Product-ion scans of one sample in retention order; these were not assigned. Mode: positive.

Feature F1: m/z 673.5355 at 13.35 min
m/z,相対強度
75.0260,1.000
76.0254,0.026
89.0417,0.027
93.0366,0.075
107.0525,0.021
117.0728,0.314
286.2191,0.202
287.2231,0.012
304.2295,0.113
328.2655,0.098

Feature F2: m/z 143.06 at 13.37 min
m/z,相対強度
65.9536,0.103
69.0446,0.479
143.0634,1.000

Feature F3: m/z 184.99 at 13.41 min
m/z,相対強度
63.9886,0.015
64.0135,0.019
69.0447,0.184
75.0260,0.230
103.0096,0.020
140.0822,0.018
143.0635,0.639
167.0999,1.000
169.0791,0.076

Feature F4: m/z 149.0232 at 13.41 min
m/z,相対強度
59.0493,0.379
73.0647,0.660
121.0283,0.078
149.0234,1.000

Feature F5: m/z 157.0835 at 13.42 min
m/z,相対強度
55.0111,0.024
65.0099,0.024
81.0694,0.027
84.1033,0.022
115.9641,0.032
157.0834,1.000

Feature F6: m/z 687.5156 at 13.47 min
m/z,相対強度
75.0260,1.000
93.0368,0.043
117.0730,0.312
184.0893,0.035
192.8342,0.037
204.8180,0.036
286.2198,0.140
317.7738,0.040
516.2939,0.039

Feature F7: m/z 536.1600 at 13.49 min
m/z,相対強度
73.0468,0.166
149.0449,0.526
167.0553,0.087
221.0847,0.126
223.0640,0.067
225.0434,0.027
281.0509,1.000
282.0522,0.100
299.0611,0.347
300.0634,0.030
326.9640,0.041
341.0179,0.079
344.9763,0.126
415.0358,0.040

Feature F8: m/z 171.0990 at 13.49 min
m/z,相対強度
62.0800,0.047
72.0443,0.097
89.0707,0.123
133.0606,0.067
171.0989,1.000

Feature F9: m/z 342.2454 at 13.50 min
m/z,相対強度
75.0261,1.000
93.0367,0.071
95.0856,0.054
117.0731,0.203
193.9790,0.049
226.9680,0.057
301.1410,0.521

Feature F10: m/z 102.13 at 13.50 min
m/z,相対強度
59.0604,0.177
74.0961,0.153
102.1276,1.000

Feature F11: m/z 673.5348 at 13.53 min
m/z,相対強度
75.0260,1.000
76.0257,0.016
89.0416,0.016
93.0364,0.023
117.0728,0.315
188.8598,0.011
235.7517,0.013
286.2190,0.185
304.2298,0.111
328.2642,0.095
440.9443,0.013

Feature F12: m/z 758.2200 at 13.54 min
m/z,相対強度
73.0467,0.538
149.0447,0.772
167.0554,0.087
221.0842,0.503
225.0427,0.238
239.0947,0.117
281.0508,1.000
282.0510,0.123
285.0094,0.119
299.0613,0.504
341.0169,0.344
344.9755,0.123
355.0689,0.125
359.0275,0.176

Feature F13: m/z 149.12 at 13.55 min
m/z,相対強度
59.0493,0.482
73.0648,1.000
111.1040,0.047
121.0283,0.064
137.9199,0.048

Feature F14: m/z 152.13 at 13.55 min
m/z,相対強度
59.0492,0.025
59.0861,0.025
73.0647,1.000
82.9648,0.029
89.0597,0.531
115.9640,0.064
117.0911,0.156
135.1015,0.434

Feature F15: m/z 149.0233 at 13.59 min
m/z,相対強度
59.0493,0.382
69.0030,0.034
73.0647,0.640
105.9536,0.054
108.1038,0.047
121.0283,0.062
122.9537,0.049
126.9267,0.038
149.0231,1.000

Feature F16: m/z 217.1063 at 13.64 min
m/z,相対強度
111.0441,0.118
155.0700,0.583
173.0810,0.377
180.9879,0.071
217.1048,1.000

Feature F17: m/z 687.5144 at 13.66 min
m/z,相対強度
62.0579,0.020
75.0260,1.000
89.0418,0.030
93.0367,0.027
109.8455,0.023
112.9649,0.024
117.0730,0.300
226.1802,0.100
256.2105,0.027
268.0353,0.025
286.2192,0.127
300.1992,0.040
308.7711,0.024
328.2654,0.051

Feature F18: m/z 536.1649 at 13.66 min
m/z,相対強度
73.0469,0.192
149.0449,0.754
163.9029,0.038
167.0573,0.057
188.0481,0.046
192.2078,0.041
221.0854,0.093
281.0512,1.000
282.0542,0.068
299.0613,0.433
304.0952,0.047
344.9764,0.188
415.0393,0.052
465.3815,0.047

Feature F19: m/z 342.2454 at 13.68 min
m/z,相対強度
52.0396,0.036
75.0011,0.041
75.0260,1.000
117.0728,0.171
191.0173,0.051
256.2099,0.083
301.1400,0.595

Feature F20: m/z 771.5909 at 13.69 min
m/z,相対強度
75.0257,0.036
76.9324,0.025
149.0448,0.460
167.0552,0.038
286.2193,0.131
328.2645,0.052
329.2711,0.035
332.8544,0.031
360.2379,1.000
361.2408,0.125
384.0490,0.035
509.2527,0.034

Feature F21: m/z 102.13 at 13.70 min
m/z,相対強度
58.0653,0.040
59.0607,0.223
60.0448,0.032
74.0964,0.118
102.1276,1.000

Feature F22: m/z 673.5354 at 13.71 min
m/z,相対強度
75.0260,1.000
76.0253,0.011
89.0414,0.032
93.0367,0.055
117.0729,0.294
286.2193,0.177
304.2301,0.092
328.2656,0.091

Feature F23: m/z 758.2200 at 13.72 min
m/z,相対強度
73.0468,0.565
149.0448,0.769
167.0553,0.092
221.0842,0.527
225.0427,0.247
239.0949,0.113
281.0508,1.000
282.0514,0.139
285.0094,0.126
299.0613,0.517
341.0171,0.346
344.9755,0.134
355.0689,0.125
359.0279,0.214

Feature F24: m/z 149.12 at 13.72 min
m/z,相対強度
50.9656,0.061
59.0494,0.612
73.0647,1.000
121.0284,0.109

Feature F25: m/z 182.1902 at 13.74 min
m/z,相対強度
98.9845,0.083
125.8972,0.069
182.1903,1.000

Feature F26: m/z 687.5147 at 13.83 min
m/z,相対強度
64.0411,0.018
73.0468,0.024
75.0261,1.000
89.0414,0.033
93.0365,0.036
117.0729,0.266
179.2076,0.023
226.1808,0.045
286.2198,0.104
304.2281,0.044
328.2653,0.037
514.1434,0.025
649.5446,0.028
668.4437,0.024

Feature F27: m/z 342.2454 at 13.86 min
m/z,相対強度
75.0260,1.000
93.0365,0.041
117.0730,0.151
301.1405,0.485

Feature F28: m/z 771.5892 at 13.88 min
m/z,相対強度
54.0714,0.017
75.0258,0.033
77.9001,0.018
149.0446,0.466
167.0561,0.040
249.0115,0.023
286.2199,0.128
328.2662,0.168
360.2372,1.000
361.2418,0.161
687.0671,0.029

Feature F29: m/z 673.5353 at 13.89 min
m/z,相対強度
75.0260,1.000
76.0255,0.023
89.0414,0.039
93.0365,0.067
107.0518,0.010
117.0728,0.287
286.2190,0.198
287.2223,0.012
304.2301,0.074
328.2648,0.101

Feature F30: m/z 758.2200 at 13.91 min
m/z,相対強度
73.0467,0.543
149.0446,0.791
167.0552,0.094
221.0840,0.518
225.0425,0.236
239.0944,0.108
281.0506,1.000
282.0510,0.132
285.0090,0.120
299.0610,0.505
341.0168,0.374
344.9753,0.125
355.0690,0.125
359.0276,0.212

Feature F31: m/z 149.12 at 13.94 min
m/z,相対強度
59.0494,0.530
73.0647,1.000
121.0284,0.122

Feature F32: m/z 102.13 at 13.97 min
m/z,相対強度
58.0653,0.052
59.0604,0.162
61.0401,0.021
74.0963,0.200
102.1276,1.000

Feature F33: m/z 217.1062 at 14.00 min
m/z,相対強度
80.9477,0.072
83.0488,0.063
86.9051,0.036
101.0595,0.052
111.0438,0.166
113.8692,0.043
114.0995,0.044
134.0645,0.043
155.0704,0.297
173.0807,0.344
217.1048,1.000

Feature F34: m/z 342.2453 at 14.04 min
m/z,相対強度
75.0260,1.000
117.0727,0.111
135.9840,0.053
256.2097,0.081
267.9955,0.082
298.3311,0.067
301.1410,0.936
302.1442,0.100

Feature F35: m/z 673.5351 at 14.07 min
m/z,相対強度
75.0260,1.000
76.0254,0.026
76.0293,0.013
89.0415,0.031
93.0365,0.042
117.0729,0.335
286.2195,0.229
304.2298,0.089
328.2656,0.107

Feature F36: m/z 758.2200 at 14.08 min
m/z,相対強度
73.0468,0.512
149.0448,0.745
167.0555,0.080
221.0843,0.510
225.0427,0.235
239.0946,0.094
281.0508,1.000
282.0516,0.115
285.0092,0.110
299.0614,0.490
341.0170,0.338
344.9758,0.129
355.0688,0.106
359.0276,0.192

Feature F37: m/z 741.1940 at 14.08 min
m/z,相対強度
73.0468,0.697
149.0447,0.804
221.0844,0.385
225.0431,0.124
227.0219,0.063
239.0936,0.081
281.0509,1.000
282.0508,0.063
285.0106,0.084
299.0606,0.504
341.0188,0.139
344.9776,0.220
355.0674,0.070
359.0290,0.096

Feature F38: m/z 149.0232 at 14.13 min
m/z,相対強度
59.0493,0.460
73.0647,0.746
75.9098,0.031
105.0341,0.037
105.9535,0.029
121.0286,0.052
121.0645,0.044
149.0232,1.000

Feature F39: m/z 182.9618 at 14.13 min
m/z,相対強度
69.0448,0.219
75.0261,0.271
98.9614,0.200
99.9691,0.510
100.9669,0.035
114.9564,0.185
115.9636,0.130
116.9720,0.038
117.9797,0.255
139.9876,0.029
143.0635,0.562
143.9592,0.105
167.0998,1.000
169.0792,0.080

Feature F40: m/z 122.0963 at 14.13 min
m/z,相対強度
54.9373,0.015
56.9649,0.041
61.0074,0.043
70.0126,0.048
79.0177,0.021
122.0964,1.000

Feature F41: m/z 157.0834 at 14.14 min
m/z,相対強度
74.9375,0.116
78.9853,0.013
80.0293,0.013
97.0646,0.017
97.9536,0.020
101.1221,0.013
115.9640,0.465
119.9584,0.014
129.0633,0.014
157.0835,1.000

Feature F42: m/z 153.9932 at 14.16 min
m/z,相対強度
71.9401,0.280
79.9966,0.584
80.9952,0.157
84.9941,0.128
89.0018,0.629
92.0053,0.193
100.9566,0.130
101.0109,0.408
112.9666,0.497
113.9634,0.161
117.9593,1.000
119.9568,0.204
135.9697,0.212
140.9756,0.235

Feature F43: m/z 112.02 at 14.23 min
m/z,相対強度
78.9990,0.363
79.9965,0.466
88.0038,0.610
89.0020,1.000
98.9611,0.342

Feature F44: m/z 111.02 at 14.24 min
m/z,相対強度
78.9987,1.000
79.9965,0.217
88.0039,0.403
98.9612,0.164

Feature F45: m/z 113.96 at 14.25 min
m/z,相対強度
53.0188,0.165
62.0240,0.883
69.0315,0.075
69.0697,0.101
71.0290,0.973
72.9369,0.078
73.0646,0.079
78.0368,0.184
79.0541,0.170
82.0137,1.000
83.0143,0.068
91.0007,0.030
96.0807,0.097
100.0242,0.071

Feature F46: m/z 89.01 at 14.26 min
m/z,相対強度
61.0286,0.229
70.0651,1.000
72.0443,0.549
72.0807,0.406

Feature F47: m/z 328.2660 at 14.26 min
m/z,相対強度
75.0260,1.000
76.0258,0.022
89.0415,0.026
93.0366,0.083
98.9842,0.119
117.0728,0.135
189.8758,0.023
207.8863,0.028
235.8795,0.028
245.8642,0.114
246.8633,0.078
263.8768,0.024
286.2193,0.158
304.2300,0.082

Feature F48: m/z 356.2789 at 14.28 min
m/z,相対強度
84.9593,0.061
102.9724,0.043
118.0777,0.170
161.0959,1.000
176.1196,0.407
176.8997,0.119
177.0907,0.408
188.9007,0.147
204.8953,0.062
206.9119,0.046
232.8899,0.371
249.1843,0.815
250.1881,0.046
250.9019,0.045

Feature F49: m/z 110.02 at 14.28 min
m/z,相対強度
56.9648,0.153
61.0072,0.142
68.9934,0.171
70.0123,0.173
71.9401,0.464
72.9370,0.680
77.9986,0.582
78.9988,0.739
82.9963,0.122
83.9967,0.113
87.0038,0.438
88.0041,1.000
90.9475,0.128
98.9610,0.189

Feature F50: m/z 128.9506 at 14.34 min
m/z,相対強度
70.9417,0.020
71.9401,0.074
76.0014,0.042
77.0009,0.057
85.0067,0.061
86.0061,0.036
89.0080,0.047
89.0593,0.025
98.0134,0.041
109.9691,0.060
111.9681,0.420
112.9665,1.000
125.9837,0.039
126.9821,0.062

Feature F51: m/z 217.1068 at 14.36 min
m/z,相対強度
55.0543,0.043
69.0697,0.081
83.0490,0.231
84.9594,0.122
101.0593,0.100
111.0440,0.538
131.0011,0.090
133.9283,0.125
135.9264,0.181
137.9635,0.044
155.0701,1.000
173.0806,0.812
199.0970,0.069
217.1055,0.971

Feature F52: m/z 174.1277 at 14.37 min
m/z,相対強度
56.9650,0.029
84.9595,0.234
104.0086,0.238
113.9636,0.159
115.0080,0.056
122.0191,0.159
130.9662,0.028
132.0034,1.000
132.0806,0.053
133.0070,0.099
133.9285,0.088
141.9584,0.100
150.0140,0.119
174.1277,0.402

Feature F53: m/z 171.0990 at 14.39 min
m/z,相対強度
72.9370,0.605
88.9319,0.112
88.9525,0.352
89.0707,0.108
89.9397,0.305
96.9608,0.134
99.9478,0.175
112.9557,0.216
113.9634,0.136
128.9505,0.287
129.9586,0.408
130.0078,0.413
130.9662,1.000
171.0990,0.467

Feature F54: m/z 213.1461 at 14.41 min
m/z,相対強度
84.9596,0.320
88.9526,0.171
96.9609,0.135
113.9403,0.092
113.9634,0.191
125.9641,0.407
126.9719,0.191
128.9505,0.181
130.9582,0.180
131.9297,1.000
137.9639,0.230
154.9667,0.337
178.9910,0.118
213.1459,0.385

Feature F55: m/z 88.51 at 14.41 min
m/z,相対強度
70.0651,1.000
72.0444,0.239

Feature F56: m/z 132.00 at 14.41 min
m/z,相対強度
72.9370,0.071
75.0260,0.060
78.9988,0.390
79.9966,0.193
83.9966,0.063
88.0041,0.459
89.0018,0.232
95.0119,0.052
98.9612,0.081
113.9636,0.320
114.9655,0.083
115.9639,1.000
117.9594,0.479
129.9796,0.042

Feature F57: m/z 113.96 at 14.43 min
m/z,相対強度
62.0237,0.665
69.0699,0.267
71.0290,0.693
72.9369,0.837
73.0645,0.261
79.0540,0.840
81.9957,0.261
82.0139,1.000
82.9942,0.178
87.9718,0.111
91.0007,0.173
96.0808,0.410
104.9827,0.114

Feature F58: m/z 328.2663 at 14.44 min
m/z,相対強度
75.0260,1.000
84.9594,0.028
93.0364,0.103
98.9840,0.299
117.0729,0.100
172.8615,0.028
190.8721,0.213
208.8827,0.273
218.8671,0.355
236.8774,0.237
246.8622,0.727
264.8726,0.318
286.2193,0.148
304.2296,0.072

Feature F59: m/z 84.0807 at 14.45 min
m/z,相対強度
53.0025,0.279
55.0545,0.174
55.0741,0.184
56.0495,0.485
75.0597,0.192
84.0806,1.000

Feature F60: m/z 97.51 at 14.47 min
m/z,相対強度
56.0496,1.000
56.9648,0.614
72.9369,0.301
77.9986,0.205
80.0764,0.152

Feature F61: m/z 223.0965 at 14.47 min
m/z,相対強度
56.9425,0.040
72.9371,0.075
97.9687,0.461
111.9683,0.033
113.9637,0.824
127.9792,0.048
137.9641,0.105
140.9616,0.053
141.9586,1.000
149.0233,0.609
159.9460,0.034
159.9688,0.044
177.0545,0.052
182.9618,0.046

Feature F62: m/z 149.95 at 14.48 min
m/z,相対強度
59.0493,0.489
73.0647,1.000
74.0680,0.081
77.9985,0.199
87.0039,0.081
93.0698,0.089
104.0085,0.145
105.0333,0.076
110.0085,0.097
111.9681,0.087
113.9636,0.896
121.0283,0.203
122.0195,0.115
132.0035,0.336

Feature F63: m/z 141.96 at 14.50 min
m/z,相対強度
56.9651,0.096
61.0075,0.780
70.0126,1.000
77.0204,0.050
79.0178,0.368
86.0258,0.025
88.0231,0.019
97.9688,0.011
102.0132,0.022
113.9639,0.024

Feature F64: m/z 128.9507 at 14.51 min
m/z,相対強度
55.0545,0.038
67.9959,0.050
69.0698,0.048
70.9417,0.062
77.0010,0.120
83.0854,0.045
84.0806,0.044
85.0067,0.029
86.0062,0.101
89.0596,0.060
109.9689,0.046
111.9682,1.000
112.9666,0.304
125.9840,0.077

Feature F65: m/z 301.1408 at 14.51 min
m/z,相対強度
137.0600,0.140
147.0434,0.084
149.0581,0.073
167.0700,1.000
168.0736,0.082
190.8731,0.072
207.9845,0.073
208.8831,0.081
217.9910,0.086
218.8677,0.165
219.8981,0.333
227.0704,0.330
269.0808,0.109
301.1404,0.122

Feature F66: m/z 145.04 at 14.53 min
m/z,相対強度
62.9291,0.174
63.0038,0.060
72.0089,0.059
81.0141,0.024
84.9595,0.069
100.0755,0.125
103.9554,1.000
104.0085,0.298
104.9588,0.023
121.9660,0.320
122.0191,0.282
131.9615,0.069
135.9817,0.026
136.0348,0.027

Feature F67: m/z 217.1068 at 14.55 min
m/z,相対強度
69.0696,0.076
83.0490,0.217
84.9593,0.058
101.0597,0.126
111.0439,0.564
111.1164,0.031
130.9787,0.033
133.9267,0.079
155.0700,1.000
156.0724,0.050
173.0806,0.800
174.0834,0.034
199.0958,0.063
217.1059,0.792

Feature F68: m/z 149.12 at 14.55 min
m/z,相対強度
59.0494,0.577
73.0120,0.069
73.0648,1.000
82.0174,0.144
87.0279,0.169
91.0226,0.070
96.0331,0.503
104.0085,0.138
105.0389,0.249
121.0283,0.257
121.0644,0.071
122.0190,0.091
132.0036,0.346
145.0170,0.159

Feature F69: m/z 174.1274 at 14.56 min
m/z,相対強度
72.9369,0.023
84.9596,0.164
104.0085,0.249
113.9637,0.172
122.0190,0.196
130.9664,0.084
131.9295,0.040
132.0035,1.000
132.0804,0.056
133.0070,0.114
133.9268,0.155
141.9584,0.077
150.0141,0.139
174.1276,0.489

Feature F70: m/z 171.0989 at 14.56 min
m/z,相対強度
72.9370,0.432
88.9318,0.090
88.9524,0.146
89.9397,0.228
96.9608,0.108
99.9478,0.110
112.9558,0.153
113.9636,0.097
128.9505,0.278
129.9588,0.254
130.0077,0.315
130.9662,1.000
148.9766,0.082
171.0989,0.226

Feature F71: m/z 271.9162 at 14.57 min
m/z,相対強度
72.0888,0.014
81.0705,0.020
84.9595,0.024
95.0857,0.025
123.0442,0.093
137.0595,1.000
138.0631,0.117
161.0594,0.038
174.8999,0.105
202.8958,0.028
230.8913,0.135
249.8937,0.019

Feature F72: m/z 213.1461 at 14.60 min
m/z,相対強度
84.9596,0.236
90.9031,0.061
96.9609,0.157
113.9403,0.088
113.9633,0.183
125.9641,0.117
125.9861,0.071
126.9716,0.085
128.9506,0.169
131.9296,1.000
131.9508,0.093
137.9643,0.066
154.9668,0.186
213.1458,0.314

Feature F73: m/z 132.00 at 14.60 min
m/z,相対強度
72.9370,0.339
75.0260,0.103
77.9987,0.075
78.9988,0.364
79.9965,0.192
83.9967,0.068
88.0041,0.503
89.0018,0.245
98.9612,0.086
113.9635,0.979
114.9653,0.219
115.9639,1.000
117.9594,0.489
127.9792,0.068

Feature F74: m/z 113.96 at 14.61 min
m/z,相対強度
62.0239,0.551
69.0696,0.342
71.0289,0.299
72.9370,1.000
73.0645,0.145
79.0541,0.721
81.9958,0.237
82.0136,0.715
86.0690,0.133
96.0806,0.555
110.9409,0.134

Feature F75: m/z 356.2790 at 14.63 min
m/z,相対強度
118.0774,0.216
133.0646,0.025
133.1012,0.055
159.0806,0.032
159.1167,0.030
160.1247,0.066
161.0959,1.000
162.0996,0.062
175.1118,0.027
176.1193,0.330
177.0909,0.385
249.1847,0.900
250.1885,0.081
333.7725,0.019

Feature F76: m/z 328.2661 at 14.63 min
m/z,相対強度
75.0261,0.733
89.0417,0.026
93.0366,0.077
98.9841,0.363
117.0730,0.098
172.8621,0.055
190.8723,0.314
208.8829,0.317
218.8672,0.528
236.8777,0.306
246.8621,1.000
264.8730,0.356
286.2206,0.110
304.2301,0.029

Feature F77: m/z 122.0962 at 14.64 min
m/z,相対強度
56.9650,0.406
61.0074,0.952
70.0125,1.000
70.9804,0.030
77.0203,0.071
79.0177,0.290
86.0255,0.044
88.0231,0.012
122.0963,0.044

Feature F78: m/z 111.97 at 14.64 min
m/z,相対強度
56.9650,1.000
61.0075,0.642
67.0540,0.396
70.0125,0.909
70.9417,0.141
71.9401,0.119
78.9987,0.568
79.0178,0.125
79.9965,0.490
80.9946,0.089
88.0040,0.515
89.0019,0.644
98.9613,0.127
100.9563,0.127

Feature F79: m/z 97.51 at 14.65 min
m/z,相対強度
56.0496,0.749
56.9649,0.736
64.9621,0.175
70.9414,0.173
72.9370,1.000
77.9982,0.196
90.9472,0.193

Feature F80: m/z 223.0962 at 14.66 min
m/z,相対強度
56.9425,0.045
72.9371,0.088
97.9686,0.460
111.9682,0.028
113.9636,0.847
127.9792,0.044
137.9640,0.072
139.9630,0.033
140.9615,0.045
141.9585,1.000
149.0232,0.424
159.9686,0.044
177.0544,0.039
182.9616,0.026

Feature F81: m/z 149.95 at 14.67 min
m/z,相対強度
59.0494,0.494
73.0648,1.000
74.0680,0.074
77.9988,0.158
87.0039,0.087
93.0698,0.080
104.0087,0.135
105.0334,0.072
110.0086,0.108
113.9636,0.878
121.0283,0.186
122.0194,0.124
127.9794,0.077
132.0036,0.421

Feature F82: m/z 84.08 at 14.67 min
m/z,相対強度
53.0024,0.352
56.0496,0.486
67.0164,0.166
79.9386,0.200
84.0807,1.000

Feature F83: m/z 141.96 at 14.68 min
m/z,相対強度
56.9424,0.014
56.9650,0.064
60.0444,0.015
61.0075,0.718
70.0126,1.000
75.0101,0.010
77.0203,0.032
79.0178,0.333
86.0258,0.013
88.0228,0.016
97.9689,0.010
102.0129,0.037
113.9633,0.035
120.0235,0.011

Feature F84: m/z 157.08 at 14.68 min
m/z,相対強度
56.9650,0.221
69.0697,0.028
72.9370,0.173
73.9372,0.077
74.9376,0.137
78.9969,0.184
102.0911,0.029
106.9918,0.184
111.9680,0.070
113.9636,0.244
114.9655,0.119
115.9640,0.769
116.9625,0.036
157.0833,1.000

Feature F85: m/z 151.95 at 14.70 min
m/z,相対強度
70.9418,0.211
73.0648,1.000
78.9989,0.149
88.0042,0.159
89.0597,0.561
93.0696,0.054
111.9683,0.544
113.9636,0.203
115.9640,0.234
117.0910,0.187
117.9596,0.049
125.0598,0.052
135.1014,0.416
138.9799,0.055

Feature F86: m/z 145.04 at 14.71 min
m/z,相対強度
60.9866,0.025
62.9291,0.161
63.0038,0.047
72.0089,0.060
81.0142,0.024
84.9595,0.071
100.0754,0.127
103.9553,1.000
104.0084,0.429
121.9659,0.348
122.0190,0.382
131.9615,0.060
135.9814,0.031
136.0343,0.037

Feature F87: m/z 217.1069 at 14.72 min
m/z,相対強度
69.0699,0.118
83.0490,0.232
101.0596,0.102
111.0439,0.502
111.1165,0.056
128.9505,0.053
133.9266,0.062
155.0700,1.000
156.0736,0.053
158.9736,0.052
173.0806,0.860
176.9843,0.061
199.0964,0.083
217.1060,0.818

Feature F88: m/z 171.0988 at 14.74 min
m/z,相対強度
72.9371,0.415
78.9971,0.075
88.9524,0.107
89.9398,0.266
96.9608,0.119
99.9480,0.125
112.9558,0.164
113.9637,0.110
128.9506,0.274
129.9590,0.220
130.0078,0.311
130.9663,1.000
148.9766,0.092
171.0990,0.204

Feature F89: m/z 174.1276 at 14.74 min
m/z,相対強度
84.9595,0.102
97.9687,0.023
104.0085,0.197
113.9636,0.147
122.0192,0.187
130.9664,0.109
131.9300,0.042
132.0034,1.000
132.0808,0.061
133.0070,0.127
133.9266,0.141
141.9589,0.056
150.0141,0.131
174.1275,0.314

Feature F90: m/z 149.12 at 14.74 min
m/z,相対強度
59.0493,0.514
73.0121,0.054
73.0647,1.000
82.0175,0.079
87.0279,0.150
96.0331,0.330
104.0084,0.108
105.0330,0.073
105.0391,0.159
121.0282,0.248
122.0190,0.094
130.9662,0.060
132.0035,0.336
145.0170,0.116

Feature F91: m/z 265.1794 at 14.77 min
m/z,相対強度
87.9698,0.069
109.8515,0.081
113.9637,0.165
177.0906,1.000
184.0051,0.144
189.0210,0.080
200.9234,0.113

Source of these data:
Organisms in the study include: Bacteria, Fungi
Mass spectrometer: Q Exactive Plus
Method: reverse phase LC-MS/MS, Q Exactive Plus
Extract: ethanol swab extract
Material: surface swab extract (ethanol) of wetted wood coupon
Title: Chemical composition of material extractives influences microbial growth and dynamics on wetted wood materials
